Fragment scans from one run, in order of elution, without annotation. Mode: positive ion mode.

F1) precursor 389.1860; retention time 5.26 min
strong (>30%): 86.066 111.048 114.091 155.117 196.174 229.048 273.135
medium (5-30%): 149.099 213.193 371.034

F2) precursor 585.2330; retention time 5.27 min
strong (>30%): 437.237
medium (5-30%): 438.237

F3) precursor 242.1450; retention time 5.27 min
strong (>30%): 96.080 114.087 114.094 124.076 125.062
medium (5-30%): 81.068 96.089 97.068 124.082 196.169

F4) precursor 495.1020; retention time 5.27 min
strong (>30%): 184.073 204.979 213.169 263.029 265.106 289.068 391.088
medium (5-30%): 112.113 266.114 321.065

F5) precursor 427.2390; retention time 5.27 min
strong (>30%): 70.070 112.115 114.093 171.120 315.194 334.222 346.169 346.206 377.198 409.257

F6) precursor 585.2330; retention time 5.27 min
strong (>30%): 437.237
medium (5-30%): 438.246

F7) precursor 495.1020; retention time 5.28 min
strong (>30%): 184.073 204.982 207.062 207.070 263.024 263.032 265.108
medium (5-30%): 114.098 478.249 478.303

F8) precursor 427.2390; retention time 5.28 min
strong (>30%): 89.067 248.030 257.161 391.259 427.234
medium (5-30%): 172.121 239.187 300.116 345.143 345.242

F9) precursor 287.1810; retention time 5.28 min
strong (>30%): 106.030 123.056
medium (5-30%): 78.037 105.045 205.132
weak (<5%): 124.058 217.132 218.093

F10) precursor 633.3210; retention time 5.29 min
strong (>30%): 133.082 133.090 157.088 171.089 231.166 348.061 392.044 407.220 514.384 620.435

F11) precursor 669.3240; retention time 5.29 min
strong (>30%): 226.142 380.092 400.121 421.234 443.158 481.309 521.266 560.669
medium (5-30%): 112.112 397.803

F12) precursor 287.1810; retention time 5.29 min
strong (>30%): 106.029 123.056
medium (5-30%): 78.035 105.046 106.036 124.057 205.136
weak (<5%): 143.090 207.067 246.113

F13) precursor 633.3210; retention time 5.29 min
strong (>30%): 127.076 133.084 133.091 284.189 335.102 383.138 553.915 568.387

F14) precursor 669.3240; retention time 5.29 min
strong (>30%): 669.332
weak (<5%): 265.126 521.256 522.268 539.760 546.500 634.477 636.316 651.294 655.318

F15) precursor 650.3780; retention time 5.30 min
strong (>30%): 133.085 133.094 143.110 177.109 191.098 633.368 634.393
medium (5-30%): 243.133 245.142 395.245

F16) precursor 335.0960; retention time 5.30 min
strong (>30%): 254.106 254.124
medium (5-30%): 83.058 114.092 149.023 178.158 208.167 248.178 250.151 315.200

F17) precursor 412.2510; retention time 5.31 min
strong (>30%): 112.114 238.147 261.190 277.232 330.233 331.210 360.250 369.282 377.273 395.261

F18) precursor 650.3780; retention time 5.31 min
strong (>30%): 103.039 133.084 133.091 143.109 177.112 187.140 633.364
medium (5-30%): 87.048 177.119 592.927

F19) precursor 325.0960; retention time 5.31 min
strong (>30%): 254.211 268.231 307.207
medium (5-30%): 109.069 144.045 153.084 163.045 244.146 263.112 308.206

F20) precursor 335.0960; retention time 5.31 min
strong (>30%): 154.014 254.122
medium (5-30%): 83.092 114.089 126.019 149.026 208.117 235.142 276.092 281.092

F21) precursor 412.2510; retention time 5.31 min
strong (>30%): 112.117 114.094 127.078 238.147 240.196 288.204 312.197 341.225 377.273 395.235

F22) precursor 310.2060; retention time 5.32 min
strong (>30%): 292.228
medium (5-30%): 192.134 228.102 274.224 293.227
weak (<5%): 80.048 154.131 225.132 264.227 293.242

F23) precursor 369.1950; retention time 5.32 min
strong (>30%): 112.111 167.032 178.087 196.178 219.095 227.191 239.052 250.179 287.179 325.198

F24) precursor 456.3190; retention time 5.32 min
strong (>30%): 112.119 149.026 157.051
medium (5-30%): 112.110 114.093 147.098 207.064 207.072 211.124 374.181

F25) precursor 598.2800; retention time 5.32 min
strong (>30%): 184.074
weak (<5%): 185.080 207.070 499.383 563.388 581.391

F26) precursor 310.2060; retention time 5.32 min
strong (>30%): 292.228
medium (5-30%): 107.087 192.142 194.154 197.100 225.127 228.104 229.116 293.229 293.242

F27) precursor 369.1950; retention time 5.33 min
strong (>30%): 97.107 192.069 196.173 204.136 211.098 243.101 273.189 289.212 334.245 352.225

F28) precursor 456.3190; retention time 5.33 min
strong (>30%): 97.038 99.008 112.115 149.021 157.043 157.053 207.068 282.100 308.198 398.316

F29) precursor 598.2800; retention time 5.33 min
strong (>30%): 184.073
medium (5-30%): 184.085 305.163 332.345 389.156 581.374 581.404
weak (<5%): 149.027 424.318 448.302

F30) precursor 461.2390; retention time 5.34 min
strong (>30%): 89.058 133.085 144.076 177.119 461.239
medium (5-30%): 89.063 114.095 207.080 265.107 265.124

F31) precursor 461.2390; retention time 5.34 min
strong (>30%): 89.059 133.086 144.076 177.114 207.064 265.101 461.243
medium (5-30%): 89.067 207.079 295.097

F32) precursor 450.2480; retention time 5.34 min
strong (>30%): 73.030 89.059 102.069 133.084 133.094 298.132 309.690 432.300
medium (5-30%): 80.051 266.197

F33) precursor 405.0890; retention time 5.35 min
strong (>30%): 149.026 247.058 265.108
medium (5-30%): 159.061 159.067 207.065 247.070 266.113 287.088 388.312

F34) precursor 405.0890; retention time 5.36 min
strong (>30%): 159.066 247.057 265.108
medium (5-30%): 101.023 149.025 207.067 287.088
weak (<5%): 171.010 248.055 305.102

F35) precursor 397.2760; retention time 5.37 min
strong (>30%): 126.090 129.075 134.066 161.102 250.186 316.141 327.169 362.308 379.296 397.276

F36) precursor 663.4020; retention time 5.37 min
strong (>30%): 89.059 133.086
medium (5-30%): 99.050 99.086 177.105 177.116 221.137 226.101 239.154 641.824

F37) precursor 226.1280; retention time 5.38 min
strong (>30%): 196.114 210.127 211.136
medium (5-30%): 158.103 171.112 182.098 197.118 210.137 212.138 224.147

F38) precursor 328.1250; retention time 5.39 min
strong (>30%): 191.070
medium (5-30%): 121.064 163.076
weak (<5%): 114.096 148.054 163.085 192.073 269.123

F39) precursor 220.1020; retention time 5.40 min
strong (>30%): 110.062
medium (5-30%): 66.047 105.071 107.048 119.086 147.048 149.143 163.066 193.098 205.096

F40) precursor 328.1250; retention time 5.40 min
strong (>30%): 191.071
medium (5-30%): 121.066 163.074 163.083 192.075
weak (<5%): 91.055 114.088 133.066 176.048 227.112

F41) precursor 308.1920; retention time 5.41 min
strong (>30%): 290.212
medium (5-30%): 206.151 227.176 262.214 291.215
weak (<5%): 81.072 149.091 192.147 226.123 227.184

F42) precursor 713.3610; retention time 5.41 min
strong (>30%): 713.363
weak (<5%): 385.166 407.088 550.194 556.161 565.298 615.975 669.478 669.505 673.293

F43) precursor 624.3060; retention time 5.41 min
strong (>30%): 133.090 624.314
medium (5-30%): 133.081 177.115 184.140 193.063 325.135 374.104 423.134 459.270

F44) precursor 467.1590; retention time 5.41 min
strong (>30%): 114.095 181.026 230.057 265.108 355.040 409.142 410.206 411.091 411.109
medium (5-30%): 125.073

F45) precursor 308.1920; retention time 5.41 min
strong (>30%): 227.180 290.207 290.220
medium (5-30%): 110.061 123.071 127.089 145.106 219.172 262.216 291.215

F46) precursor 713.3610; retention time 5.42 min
strong (>30%): 105.066 221.135 296.103 408.196 453.339 502.257 506.202 653.204 655.349 671.359

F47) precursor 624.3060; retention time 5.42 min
strong (>30%): 133.085 133.092 193.045 207.074 477.241 559.905 585.325 589.264 616.447 624.300

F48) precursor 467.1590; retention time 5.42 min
strong (>30%): 112.110 114.096 149.021 175.013 196.168 197.054 286.142 355.040 409.146 411.090

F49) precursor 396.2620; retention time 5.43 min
strong (>30%): 211.114 279.173 279.184 344.260
medium (5-30%): 223.118 237.137 245.162 264.161 280.180 396.259

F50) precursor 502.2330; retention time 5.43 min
strong (>30%): 265.107 403.099
medium (5-30%): 245.240 297.066 305.098 319.092 344.193 370.205 373.273 404.091

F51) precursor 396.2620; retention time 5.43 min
strong (>30%): 100.112 112.111 163.081 219.090 279.168 279.182 344.272 361.290
medium (5-30%): 251.172 264.163

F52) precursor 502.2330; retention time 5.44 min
strong (>30%): 265.112 305.088 305.101 403.100 421.149
medium (5-30%): 149.025 178.087 207.067 420.144 484.786

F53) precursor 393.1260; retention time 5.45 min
strong (>30%): 112.110 112.118 114.095 147.059 215.044 215.055 289.110 290.199 375.276 376.152

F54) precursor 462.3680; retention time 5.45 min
strong (>30%): 112.112 114.095 207.066 213.207 245.864 265.118 426.341 427.353 462.361
medium (5-30%): 421.228

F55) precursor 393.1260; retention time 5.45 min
strong (>30%): 72.085 112.114 215.061 273.115 289.107 340.232 347.199 375.218 375.259
medium (5-30%): 218.131

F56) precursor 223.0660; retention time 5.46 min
strong (>30%): 91.055 97.972 111.044 121.063 147.005 181.087 181.096 209.119
medium (5-30%): 121.070 208.115

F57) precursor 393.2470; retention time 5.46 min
strong (>30%): 72.081 112.111 210.158 247.123 287.170 289.109 304.203 340.230 358.239
medium (5-30%): 115.102

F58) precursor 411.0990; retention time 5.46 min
strong (>30%): 237.073
medium (5-30%): 112.113 133.110 136.050 157.047 197.047 215.093 238.081 259.174 394.275

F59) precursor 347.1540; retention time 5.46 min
strong (>30%): 105.074 112.112 141.116 162.132 189.089 193.148 197.128 207.064 211.118 283.166

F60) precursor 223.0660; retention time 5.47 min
strong (>30%): 93.070 97.968 97.975 111.046 115.058 121.063 165.021 181.087 208.111 209.118

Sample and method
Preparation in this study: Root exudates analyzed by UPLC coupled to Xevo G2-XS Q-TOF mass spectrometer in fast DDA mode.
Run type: pooled QC
Dataset: CoverCrop RootExudates LCMS/MS DDA
Accession: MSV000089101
